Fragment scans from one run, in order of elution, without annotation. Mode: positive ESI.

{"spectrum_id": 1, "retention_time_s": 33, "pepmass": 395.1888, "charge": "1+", "mz_array": [332.1494, 349.0570, 349.9131, 371.7348, 392.9972, 395.1891], "intensity_array": [2, 1, 1, 1, 1, 100]}

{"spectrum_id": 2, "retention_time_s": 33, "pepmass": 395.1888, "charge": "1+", "mz_array": [94.0672, 152.0762, 153.0599, 200.0210, 241.0359, 259.0146, 285.9352, 332.1502, 351.1544, 377.1744, 378.1624, 379.1603, 381.2013, 395.1840], "intensity_array": [8, 10, 11, 7, 9, 9, 9, 15, 13, 12, 8, 14, 9, 100]}

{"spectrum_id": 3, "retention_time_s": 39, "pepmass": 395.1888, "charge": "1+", "mz_array": [96.0667, 151.1224, 196.0514, 207.0694, 247.1357, 251.0961, 266.1216, 325.1507, 350.1727, 351.1613, 377.1759, 378.1817, 379.1596, 395.1887], "intensity_array": [8, 10, 11, 13, 11, 11, 14, 16, 7, 8, 34, 11, 9, 100]}

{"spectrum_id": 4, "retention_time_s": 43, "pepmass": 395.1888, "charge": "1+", "mz_array": [164.9167, 202.0190, 223.1964, 324.9241, 380.8788, 395.1882], "intensity_array": [3, 1, 1, 2, 1, 100]}

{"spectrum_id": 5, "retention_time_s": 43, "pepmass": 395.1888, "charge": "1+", "mz_array": [264.1251, 351.1612, 354.9821, 377.1760, 378.1635, 379.1593, 381.1080, 395.1877], "intensity_array": [1, 1, 2, 2, 3, 1, 2, 100]}

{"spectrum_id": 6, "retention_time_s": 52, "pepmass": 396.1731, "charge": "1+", "mz_array": [201.9950, 224.0565, 231.0184, 242.0409, 247.1232, 269.0282, 277.0788, 315.1269, 328.0796, 358.3143, 378.1517, 379.1617, 381.1641, 396.1730], "intensity_array": [25, 25, 28, 16, 17, 15, 30, 30, 19, 21, 18, 32, 18, 100]}

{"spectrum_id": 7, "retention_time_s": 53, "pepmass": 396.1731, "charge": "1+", "mz_array": [265.1091, 275.8348, 303.0369, 328.0612, 330.0474, 345.0773, 350.1756, 352.9186, 354.0798, 355.1195, 372.1020, 378.1574, 382.1042, 396.1736], "intensity_array": [4, 1, 3, 7, 1, 1, 2, 2, 2, 3, 6, 5, 2, 100]}

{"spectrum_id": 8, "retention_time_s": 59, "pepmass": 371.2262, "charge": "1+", "mz_array": [86.0960, 89.0571, 90.0674, 98.0997, 111.0895, 112.0725, 116.1026, 173.9983, 186.0030, 200.9968, 225.0135, 253.1506, 302.2643], "intensity_array": [13, 100, 48, 47, 53, 20, 13, 11, 24, 14, 10, 20, 11]}

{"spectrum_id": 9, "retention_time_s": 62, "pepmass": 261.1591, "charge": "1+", "mz_array": [67.0506, 95.0550, 109.0956, 110.0972, 111.0487, 123.0482, 124.0531, 133.0940, 151.0450, 152.0468, 153.0597, 161.0633, 193.0847, 205.1274], "intensity_array": [13, 37, 100, 23, 30, 67, 14, 25, 65, 20, 22, 13, 12, 23]}

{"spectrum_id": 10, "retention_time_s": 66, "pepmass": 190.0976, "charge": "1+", "mz_array": [131.0498, 132.0622, 148.0558, 163.0795, 164.0829, 175.0666, 176.0715], "intensity_array": [7, 12, 21, 16, 5, 100, 6]}

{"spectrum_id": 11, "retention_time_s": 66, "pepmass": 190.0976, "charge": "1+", "mz_array": [79.0343, 80.0456, 91.0357, 92.0445, 93.0480, 104.0442, 105.0369, 119.0549, 120.0582, 121.0472, 129.0381, 131.0542, 147.0473, 148.0578], "intensity_array": [19, 25, 46, 100, 25, 27, 20, 94, 19, 14, 25, 22, 21, 17]}

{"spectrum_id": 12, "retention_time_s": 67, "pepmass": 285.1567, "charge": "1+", "mz_array": [83.0390, 147.0949, 147.1071, 197.1100, 267.1062, 268.9880], "intensity_array": [85, 100, 65, 47, 55, 81]}

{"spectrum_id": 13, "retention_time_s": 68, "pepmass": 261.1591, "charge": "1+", "mz_array": [122.0549, 142.0658, 143.9428, 185.0584, 188.0754, 205.1537, 221.1539, 228.1133, 243.1377, 245.1485], "intensity_array": [65, 61, 35, 100, 64, 64, 39, 95, 37, 44]}

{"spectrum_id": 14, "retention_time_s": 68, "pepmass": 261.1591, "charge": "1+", "mz_array": [111.0460, 156.0655, 157.0872, 161.0573, 179.0662, 191.1044, 197.0676, 200.0799, 214.0948, 215.0995, 243.1315, 244.1413, 246.1204, 259.1300], "intensity_array": [46, 29, 37, 37, 30, 30, 33, 36, 58, 34, 100, 35, 43, 38]}

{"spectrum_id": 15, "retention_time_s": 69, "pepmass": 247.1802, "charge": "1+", "mz_array": [54.9769, 59.0201, 80.0044, 81.0240, 83.0033, 105.0209, 119.0343, 128.0090, 129.0177, 130.0271, 142.0265, 143.0361, 144.0275, 145.0439], "intensity_array": [14, 100, 14, 19, 15, 29, 19, 19, 33, 14, 21, 15, 26, 32]}

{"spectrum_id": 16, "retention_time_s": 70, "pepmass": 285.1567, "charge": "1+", "mz_array": [58.9700, 94.9873, 97.0083, 136.0228, 171.0562, 171.9270, 175.0915, 196.7782, 197.0641, 207.0632, 210.0351, 227.0950, 250.0398, 267.0560], "intensity_array": [56, 29, 18, 19, 41, 50, 15, 67, 15, 61, 78, 37, 42, 100]}

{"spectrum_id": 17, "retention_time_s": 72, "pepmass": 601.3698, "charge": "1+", "mz_array": [95.0585, 113.0763, 148.0826, 179.1130, 180.1001, 181.1039, 190.0935, 192.1132, 197.1231, 198.1067, 212.1422, 224.1405, 282.1768, 292.1639], "intensity_array": [30, 34, 33, 94, 51, 32, 37, 51, 100, 30, 45, 30, 36, 39]}

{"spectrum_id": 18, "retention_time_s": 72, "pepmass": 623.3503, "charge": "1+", "mz_array": [216.1078, 244.9568, 297.1143, 336.2060, 348.1866, 350.1702, 353.0426, 392.1850, 433.2037, 543.0460, 577.9886, 605.1686, 606.3353, 623.3469], "intensity_array": [1, 2, 2, 2, 4, 2, 2, 2, 2, 4, 1, 2, 2, 100]}

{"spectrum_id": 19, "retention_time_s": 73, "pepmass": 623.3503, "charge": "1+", "mz_array": [153.0533, 166.0671, 195.0739, 198.0826, 279.1588, 308.1151, 350.1624, 351.1648, 358.1418, 392.1827, 393.1883, 398.1951, 605.3368, 623.3416], "intensity_array": [8, 18, 17, 8, 10, 8, 74, 24, 14, 52, 19, 15, 14, 100]}

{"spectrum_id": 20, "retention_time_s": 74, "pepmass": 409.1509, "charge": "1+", "mz_array": [178.1084, 195.0701, 332.1492, 350.1674, 351.1739, 409.1516], "intensity_array": [1, 3, 1, 23, 5, 100]}

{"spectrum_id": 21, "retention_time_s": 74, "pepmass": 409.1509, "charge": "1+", "mz_array": [68.0203, 113.9661, 179.1123, 180.0889, 208.0789, 249.1113, 250.0771, 308.1326, 314.1274, 332.1605, 350.1665, 351.1689, 352.1681], "intensity_array": [28, 7, 12, 9, 11, 11, 7, 11, 8, 35, 100, 23, 21]}

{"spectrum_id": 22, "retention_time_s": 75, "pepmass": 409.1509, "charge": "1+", "mz_array": [114.0543, 134.1026, 239.0764, 243.1498, 281.2012, 294.0909, 313.1410, 328.1487, 350.1647, 352.1860, 386.0781, 409.1521], "intensity_array": [3, 5, 7, 3, 2, 3, 2, 6, 47, 2, 7, 100]}

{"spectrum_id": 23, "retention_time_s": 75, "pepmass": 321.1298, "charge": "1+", "mz_array": [113.0718, 187.0588, 189.1081, 191.1728, 235.1268, 256.0686, 305.1278, 321.1305], "intensity_array": [2, 1, 1, 1, 1, 2, 2, 100]}

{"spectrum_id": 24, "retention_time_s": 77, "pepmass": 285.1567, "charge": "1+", "mz_array": [97.0975, 104.1040, 144.0737, 149.0705, 171.0873, 187.1065, 203.1147, 204.7979, 215.0772, 246.1727, 256.0963, 256.1258, 267.1089, 285.1549], "intensity_array": [4, 2, 2, 5, 3, 3, 2, 1, 2, 3, 3, 4, 4, 100]}

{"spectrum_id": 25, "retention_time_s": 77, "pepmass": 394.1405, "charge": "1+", "mz_array": [109.1001, 148.0988, 160.0361, 219.1083, 242.0509, 248.0944, 249.0405, 275.1689, 301.1171, 302.1246, 377.2036, 378.9758, 379.1183, 394.1391], "intensity_array": [5, 6, 4, 2, 2, 2, 4, 1, 2, 3, 4, 1, 1, 100]}

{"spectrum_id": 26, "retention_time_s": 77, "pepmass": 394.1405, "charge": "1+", "mz_array": [131.0571, 149.0675, 162.0868, 171.0599, 253.0788, 253.0948, 283.1140, 294.1577, 301.1180, 302.1217, 363.2043, 371.1618, 377.1212, 394.1394], "intensity_array": [10, 5, 5, 12, 6, 11, 7, 5, 31, 16, 5, 4, 5, 100]}

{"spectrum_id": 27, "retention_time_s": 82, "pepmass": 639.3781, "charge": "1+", "mz_array": [140.0657, 165.1003, 207.1095, 235.0971, 314.1346, 367.1916, 395.1721, 486.1472, 510.9339, 527.1465, 566.3695, 576.2120, 606.2928, 625.3864], "intensity_array": [66, 64, 60, 100, 48, 95, 70, 62, 51, 54, 47, 43, 48, 69]}

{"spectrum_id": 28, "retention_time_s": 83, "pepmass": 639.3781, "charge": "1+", "mz_array": [175.0758, 192.0285, 194.0988, 207.0664, 277.0814, 333.1452, 349.1830, 349.2115, 367.1623, 367.1910, 368.2042, 393.1740, 394.1704, 537.3168], "intensity_array": [10, 13, 17, 11, 12, 16, 13, 11, 12, 100, 15, 56, 40, 10]}

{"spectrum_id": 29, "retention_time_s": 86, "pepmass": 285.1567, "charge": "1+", "mz_array": [110.0567, 121.0583, 157.0050, 157.0953, 159.1132, 190.1228, 194.0720, 196.1273, 207.1046, 225.0838, 227.0617, 242.8520, 245.1591, 246.0697], "intensity_array": [68, 76, 90, 69, 79, 53, 74, 75, 98, 73, 59, 100, 66, 89]}

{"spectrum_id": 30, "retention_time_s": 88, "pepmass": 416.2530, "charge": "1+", "mz_array": [108.0355, 148.0738, 161.0619, 175.0769, 181.0882, 249.1893, 254.1868, 369.2165, 370.2415, 384.2142, 399.2200, 400.2265, 401.2333, 416.2484], "intensity_array": [18, 13, 9, 8, 10, 10, 8, 12, 9, 10, 10, 13, 17, 100]}

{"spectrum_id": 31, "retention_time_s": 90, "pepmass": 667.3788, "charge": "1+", "mz_array": [109.0462, 118.0841, 140.0707, 210.0957, 622.9229, 653.4049, 667.3784], "intensity_array": [1, 1, 1, 1, 1, 1, 100]}

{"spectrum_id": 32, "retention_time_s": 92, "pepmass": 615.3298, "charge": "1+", "mz_array": [109.0723, 122.0695, 212.1364, 229.1727, 238.0930, 324.1316, 369.1464, 463.1997, 581.3034, 597.3170, 598.3177, 599.3131, 600.3223, 615.3303], "intensity_array": [3, 3, 3, 3, 3, 5, 2, 5, 4, 39, 16, 4, 2, 100]}

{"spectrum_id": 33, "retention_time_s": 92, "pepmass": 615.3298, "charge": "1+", "mz_array": [69.0319, 95.0592, 112.0747, 122.0676, 134.0947, 179.1157, 180.0995, 190.0993, 197.1276, 212.1401, 239.0795, 256.1105, 301.1587, 463.2047], "intensity_array": [60, 50, 51, 63, 58, 44, 48, 45, 45, 45, 39, 100, 50, 54]}

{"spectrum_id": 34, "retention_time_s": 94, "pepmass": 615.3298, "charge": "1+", "mz_array": [111.0898, 124.0814, 247.1300, 247.1952, 333.1278, 369.1562, 464.2131, 588.2865, 597.3350, 598.3091, 598.3701, 599.3423, 606.8559, 615.3304], "intensity_array": [8, 11, 8, 7, 8, 6, 5, 5, 23, 15, 7, 6, 6, 100]}

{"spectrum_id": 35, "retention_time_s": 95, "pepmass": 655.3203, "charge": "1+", "mz_array": [69.0302, 171.1103, 184.0918, 217.0759, 324.1586, 347.1621, 350.1663, 367.1937, 368.1946, 369.1931, 381.2074, 392.2027, 409.1490, 578.3360], "intensity_array": [7, 6, 6, 6, 9, 5, 8, 100, 16, 9, 5, 6, 24, 6]}

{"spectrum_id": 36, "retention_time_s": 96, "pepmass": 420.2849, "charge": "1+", "mz_array": [51.0200, 67.0508, 161.0826, 163.0906, 170.0655, 175.0793, 176.0873, 190.0933, 230.1332, 371.1984, 385.2222, 401.2162, 402.2708, 420.2843], "intensity_array": [5, 4, 3, 3, 3, 2, 6, 5, 3, 2, 3, 2, 4, 100]}

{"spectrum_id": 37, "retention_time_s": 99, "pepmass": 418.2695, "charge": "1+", "mz_array": [120.0268, 161.0542, 175.0722, 176.0700, 190.0757, 215.0595, 232.0900, 233.1008, 233.1497, 315.1828, 382.2352, 387.0877, 400.2443, 401.2470], "intensity_array": [9, 10, 29, 5, 10, 7, 74, 7, 5, 10, 13, 5, 100, 24]}

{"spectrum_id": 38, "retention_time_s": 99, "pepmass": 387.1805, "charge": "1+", "mz_array": [69.0221, 77.0273, 81.0242, 105.0567, 106.0601, 111.0341, 121.0516, 122.0539, 309.0204], "intensity_array": [5, 6, 5, 100, 23, 6, 31, 4, 4]}

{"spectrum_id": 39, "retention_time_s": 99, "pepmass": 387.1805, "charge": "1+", "mz_array": [55.0415, 69.0218, 77.0270, 79.0428, 80.0455, 81.0197, 85.0142, 91.0427, 93.0579, 105.0568, 106.0582, 121.0496], "intensity_array": [5, 22, 7, 4, 4, 8, 4, 4, 14, 100, 5, 18]}

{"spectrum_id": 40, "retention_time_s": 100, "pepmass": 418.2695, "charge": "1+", "mz_array": [175.0778, 202.7857, 214.0913, 227.1664, 232.1001, 275.0898, 299.0918, 302.8947, 324.1980, 364.2216, 374.1643, 400.2528, 401.2581, 402.3365], "intensity_array": [100, 17, 9, 21, 65, 20, 17, 22, 23, 24, 45, 25, 17, 31]}

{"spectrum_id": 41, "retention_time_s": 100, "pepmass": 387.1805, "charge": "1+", "mz_array": [87.0341, 105.0614, 106.0633, 121.0555, 129.0460, 145.0399, 147.0521, 261.0954, 265.0945, 354.1264, 369.2106, 370.1896, 370.2154, 373.1162], "intensity_array": [24, 100, 12, 32, 14, 21, 21, 11, 11, 9, 8, 13, 16, 9]}

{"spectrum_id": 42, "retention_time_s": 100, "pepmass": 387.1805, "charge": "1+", "mz_array": [69.0289, 105.0612, 106.0666, 107.0764, 120.0443, 121.0534, 161.0577, 187.0257, 214.0972, 220.1028, 299.1621, 331.1762, 352.1575, 370.2171], "intensity_array": [24, 100, 44, 24, 28, 76, 33, 24, 26, 19, 17, 24, 16, 21]}

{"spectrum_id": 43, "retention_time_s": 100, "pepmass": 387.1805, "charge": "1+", "mz_array": [56.0139, 69.0267, 77.0319, 79.0448, 85.0186, 85.9951, 99.0343, 105.0599, 106.0420, 130.0547, 146.0643, 169.0662, 172.0645, 225.0907], "intensity_array": [11, 24, 14, 28, 11, 11, 13, 100, 13, 12, 11, 13, 14, 31]}

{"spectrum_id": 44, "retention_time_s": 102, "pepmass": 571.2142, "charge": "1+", "mz_array": [89.0549, 110.0711, 138.0529, 141.0663, 147.1136, 164.1190, 306.1707, 427.1668, 485.0310, 511.2686, 553.3107, 554.3604, 555.4039, 571.2112], "intensity_array": [8, 7, 4, 9, 12, 8, 6, 4, 11, 7, 4, 6, 5, 100]}

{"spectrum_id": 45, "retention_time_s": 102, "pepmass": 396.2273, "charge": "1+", "mz_array": [90.0591, 107.0805, 165.0676, 246.0793, 271.1845, 315.1655, 351.1989, 364.1979, 365.1983, 378.2135, 379.2246, 380.1928, 381.2276, 396.2233], "intensity_array": [14, 13, 14, 13, 14, 18, 19, 21, 25, 18, 17, 13, 16, 100]}

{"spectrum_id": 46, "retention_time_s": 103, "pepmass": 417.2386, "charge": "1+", "mz_array": [189.0612, 232.1071, 236.0629, 329.2159, 349.1816, 381.2179, 385.1803, 387.2202, 389.2386, 390.2538, 399.2239, 400.2210, 400.2587, 417.2371], "intensity_array": [2, 3, 3, 6, 2, 3, 2, 2, 19, 4, 18, 2, 4, 100]}

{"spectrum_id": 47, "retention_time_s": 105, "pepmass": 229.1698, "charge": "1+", "mz_array": [56.0285, 77.0145, 91.0279, 94.0395, 95.0365, 105.0436, 115.0295, 118.0371, 130.0382, 142.0499, 154.0352, 158.0677, 167.0511, 186.0841], "intensity_array": [59, 52, 73, 61, 64, 60, 62, 66, 77, 100, 72, 82, 56, 53]}

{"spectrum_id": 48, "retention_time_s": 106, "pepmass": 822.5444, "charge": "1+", "mz_array": [280.0922, 393.1740, 461.2306, 751.2029, 787.3621, 822.5415], "intensity_array": [2, 2, 1, 1, 1, 100]}

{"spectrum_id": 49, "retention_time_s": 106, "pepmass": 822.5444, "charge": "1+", "mz_array": [166.0850, 194.0705, 277.1650, 281.1071, 292.1396, 304.1302, 322.1593, 331.2224, 366.1490, 379.2050, 393.1839, 394.1736, 581.3527, 822.5383], "intensity_array": [1, 4, 2, 2, 2, 2, 2, 1, 3, 1, 2, 2, 2, 100]}

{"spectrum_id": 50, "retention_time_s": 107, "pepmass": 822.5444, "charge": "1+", "mz_array": [208.0955, 339.1044, 398.9533, 402.1851, 577.3417, 590.2828, 605.5954, 677.2828, 708.3581, 803.4028, 805.4581, 807.3655, 820.0406, 822.5369], "intensity_array": [4, 8, 8, 2, 6, 3, 6, 2, 2, 4, 4, 2, 2, 100]}

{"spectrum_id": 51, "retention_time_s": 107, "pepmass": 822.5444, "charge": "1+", "mz_array": [323.1537, 341.1266, 380.1986, 416.1747, 476.1811, 492.3022, 506.2981, 578.3718, 638.3469, 706.4486, 745.3250, 778.1727, 820.4767, 822.5407], "intensity_array": [3, 5, 3, 3, 4, 6, 4, 3, 3, 4, 3, 5, 6, 100]}

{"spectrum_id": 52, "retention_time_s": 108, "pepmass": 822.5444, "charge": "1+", "mz_array": [121.0740, 170.1610, 207.0784, 261.1084, 261.1312, 312.1962, 351.1298, 362.1527, 373.0651, 438.9769, 473.0777, 647.0799, 753.3207, 822.5407], "intensity_array": [17, 11, 13, 22, 14, 9, 18, 8, 12, 8, 9, 11, 11, 100]}

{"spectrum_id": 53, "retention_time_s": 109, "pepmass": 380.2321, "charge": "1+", "mz_array": [95.0748, 213.1421, 234.1148, 235.0788, 264.1637, 269.1550, 285.1744, 327.1278, 337.2100, 347.2605, 348.2024, 349.1933, 350.2100, 354.1433], "intensity_array": [20, 17, 18, 100, 21, 37, 43, 40, 25, 26, 58, 36, 53, 20]}

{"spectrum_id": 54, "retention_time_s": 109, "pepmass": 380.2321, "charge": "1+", "mz_array": [52.9901, 153.0553, 162.0428, 209.0983, 230.0822, 243.1314, 251.9832, 321.1866, 337.1623, 348.1958, 349.2003, 352.2171, 365.1898, 366.2018], "intensity_array": [14, 24, 15, 23, 15, 16, 23, 16, 13, 100, 30, 29, 15, 23]}

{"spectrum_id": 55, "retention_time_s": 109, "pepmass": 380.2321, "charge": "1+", "mz_array": [175.0739, 194.0450, 199.0766, 221.0559, 222.0890, 236.0663, 238.0831, 240.0593, 254.0738, 266.0850, 268.0919, 282.1032, 320.1967, 365.1919], "intensity_array": [72, 58, 84, 65, 100, 71, 73, 70, 65, 84, 70, 62, 78, 54]}

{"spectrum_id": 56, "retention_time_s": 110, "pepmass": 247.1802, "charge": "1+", "mz_array": [95.0482, 109.0626, 109.0890, 120.0683, 121.0593, 147.0703, 148.1080, 163.1080, 187.1124, 194.0998, 203.1452, 218.0932, 229.1495, 231.1241], "intensity_array": [82, 62, 49, 53, 23, 28, 25, 25, 23, 31, 22, 28, 100, 19]}

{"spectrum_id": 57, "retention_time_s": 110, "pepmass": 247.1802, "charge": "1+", "mz_array": [64.9657, 80.0362, 95.0491, 112.9152, 119.0716, 121.0623, 167.0492, 174.0983, 186.0116, 187.1078, 210.1138, 213.1078, 216.1258, 229.1552], "intensity_array": [23, 40, 100, 24, 31, 23, 23, 22, 24, 25, 30, 51, 23, 22]}

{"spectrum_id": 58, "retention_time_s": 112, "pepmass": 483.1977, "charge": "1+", "mz_array": [118.0850, 133.0442, 269.1566, 292.2150, 293.1668, 343.1625, 355.2221, 363.1451, 366.1758, 376.2553, 438.2224, 475.3013, 481.5059, 483.1951], "intensity_array": [25, 5, 5, 9, 7, 9, 6, 5, 6, 9, 4, 8, 4, 100]}

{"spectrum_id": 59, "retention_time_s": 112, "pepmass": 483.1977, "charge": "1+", "mz_array": [59.0499, 103.0701, 117.0343, 118.0838, 146.0995, 209.1116, 291.1872, 348.1273, 388.1726, 409.2091, 420.2205, 439.2162, 450.3124, 483.1985], "intensity_array": [19, 12, 8, 9, 11, 12, 12, 7, 8, 6, 8, 12, 8, 100]}

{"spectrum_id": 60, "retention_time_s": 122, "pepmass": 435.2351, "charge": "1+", "mz_array": [184.0945, 259.0820, 295.1642], "intensity_array": [64, 60, 100]}

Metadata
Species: Antarctic bacteria
Mass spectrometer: Agilent QTOF
Preparation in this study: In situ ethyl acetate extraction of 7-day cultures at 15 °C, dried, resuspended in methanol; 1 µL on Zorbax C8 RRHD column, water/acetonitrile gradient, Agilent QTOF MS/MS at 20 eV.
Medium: SCA
Treatment: sodium nitroprusside (SNP)
Title: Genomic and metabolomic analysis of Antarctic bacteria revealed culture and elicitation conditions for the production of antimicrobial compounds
